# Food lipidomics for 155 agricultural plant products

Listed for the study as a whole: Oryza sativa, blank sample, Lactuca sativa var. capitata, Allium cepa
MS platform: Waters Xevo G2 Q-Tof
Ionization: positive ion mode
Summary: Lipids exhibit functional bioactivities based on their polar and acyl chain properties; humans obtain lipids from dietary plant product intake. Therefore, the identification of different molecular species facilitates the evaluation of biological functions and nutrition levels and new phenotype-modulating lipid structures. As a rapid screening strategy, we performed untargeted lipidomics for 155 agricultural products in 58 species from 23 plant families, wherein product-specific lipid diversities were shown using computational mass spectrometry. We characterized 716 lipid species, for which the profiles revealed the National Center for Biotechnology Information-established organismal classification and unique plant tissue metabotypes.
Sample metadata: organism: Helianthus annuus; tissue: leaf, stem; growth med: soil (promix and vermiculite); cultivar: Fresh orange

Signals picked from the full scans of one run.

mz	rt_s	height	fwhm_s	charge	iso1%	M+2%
709.690	399	3.6e2	3	-	-	-
893.545	399	1.4e3	17	-	-	-
892.526	399	6.9e2	2	-	-	-
716.522	399	6.4e2	3	-	-	-
1461.943	399	4.4e2	4	-	-	-
599.491	399	4.2e2	2	-	-	-
170.128	400	9.0e2	28	-	-	-
575.493	400	6.5e2	5	-	-	-
1465.023	400	6.4e2	2	-	-	-
862.757	400	6.3e2	1	-	-	-
1445.950	400	5.3e2	3	-	-	-
713.488	400	4.2e2	2	-	-	-
392.295	400	3.5e2	1	-	-	-
715.527	400	3.4e2	2	-	-	-
842.671	400	3.3e2	3	1	71	59
1465.996	400	3.1e2	5	-	-	-
784.589	400	5.2e2	4	-	-	-
1280.886	400	4.9e2	2	-	-	-
536.426	400	4.6e2	1	-	-	-
1024.808	400	4.3e2	4	-	-	-
929.619	400	4.2e2	2	-	-	-
1032.804	400	3.1e2	2	-	-	-
887.753	400	7.4e2	5	-	-	-
190.956	400	7.2e2	2	-	-	-
907.514	400	6.6e2	2	1	67	-
761.563	400	3.6e2	2	-	-	-
413.791	400	3.4e2	2	-	-	-
780.638	400	3.4e2	3	-	-	-
695.455	400	5.7e2	6	-	-	-
698.641	400	5.6e2	5	-	-	-
865.690	400	5.5e2	2	-	-	-
842.653	400	3.6e2	2	1	49	-
1027.827	401	1.1e3	3	1	37	-
535.425	401	9.9e2	3	-	-	-
780.534	401	5.3e2	3	-	-	-
760.581	401	4.9e2	9	-	-	-
882.698	401	3.7e2	2	-	-	-
1058.807	401	3.3e2	1	-	-	-
628.583	401	3.1e2	2	-	-	-
1461.974	401	4.4e2	2	-	-	-
911.754	401	4.1e2	2	-	-	-
692.524	401	3.7e2	4	-	-	-
279.161	401	3.1e2	4	-	-	-
874.618	401	6.3e2	4	-	-	-
896.700	401	5.8e2	3	-	-	-
928.783	401	5.1e2	3	1	71	-
781.555	401	5.0e2	3	-	-	-
874.718	401	3.3e2	3	-	-	-
681.615	401	3.2e2	3	-	-	-
756.542	401	8.1e2	3	-	-	-
739.685	401	5.4e2	1	-	-	-
783.571	401	5.2e2	4	-	-	-
622.609	401	5.1e2	2	1	53	-
1279.854	401	4.5e2	6	-	-	-
765.629	401	4.3e2	3	-	-	-
750.609	401	4.2e2	3	-	-	-
896.733	401	3.6e2	2	-	-	-
1279.910	401	3.6e2	4	-	-	-
699.649	401	3.5e2	3	-	-	-
241.204	402	3.1e2	4	-	-	-
149.023	402	1.1e3	7	-	-	-
695.459	402	7.1e2	2	-	-	-
766.616	402	3.2e2	2	-	-	-
688.494	402	1.2e3	2	1	36	-
871.723	402	1.1e3	3	-	-	-
691.508	402	8.3e2	7	-	-	-
887.707	402	4.2e2	2	-	-	-
1446.977	402	3.9e2	4	-	-	-
697.488	402	3.2e2	3	1	59	-
1460.964	402	7.7e2	1	-	-	-
781.520	402	4.9e2	2	-	-	-
929.585	402	3.7e2	2	-	-	-
139.121	402	3.6e2	3	-	-	-
199.165	402	3.3e2	2	-	-	-
893.531	403	1.1e3	2	-	-	-
188.956	403	1.1e3	5	-	-	-
782.566	403	1.1e3	14	-	-	-
850.614	403	9.3e2	3	-	-	-
547.501	403	5.3e2	3	-	-	-
895.537	403	5.2e2	3	-	-	-
207.164	403	5.2e2	1	-	-	-
721.665	403	1.2e3	2	-	-	-
898.732	403	9.7e2	3	-	-	-
1445.947	403	8.2e2	1	-	-	-
535.512	403	6.6e2	3	-	-	-
892.539	403	6.2e2	4	-	-	-
1280.868	403	4.9e2	5	1	59	-
171.150	403	3.5e2	3	-	-	-
786.593	403	3.1e2	2	-	-	-
758.577	403	1.3e3	2	-	-	-
721.635	403	1.1e3	2	-	-	-
536.425	403	7.4e2	3	-	-	-
169.134	403	7.0e2	2	-	-	-
535.501	404	1.2e3	2	-	-	-
886.745	404	8.3e2	5	-	-	-
851.623	404	6.0e2	3	-	-	-
1280.884	404	4.9e2	3	-	-	-
766.643	404	3.4e2	5	-	-	-
894.576	404	5.9e2	3	-	-	-
190.954	404	5.1e2	2	-	-	-
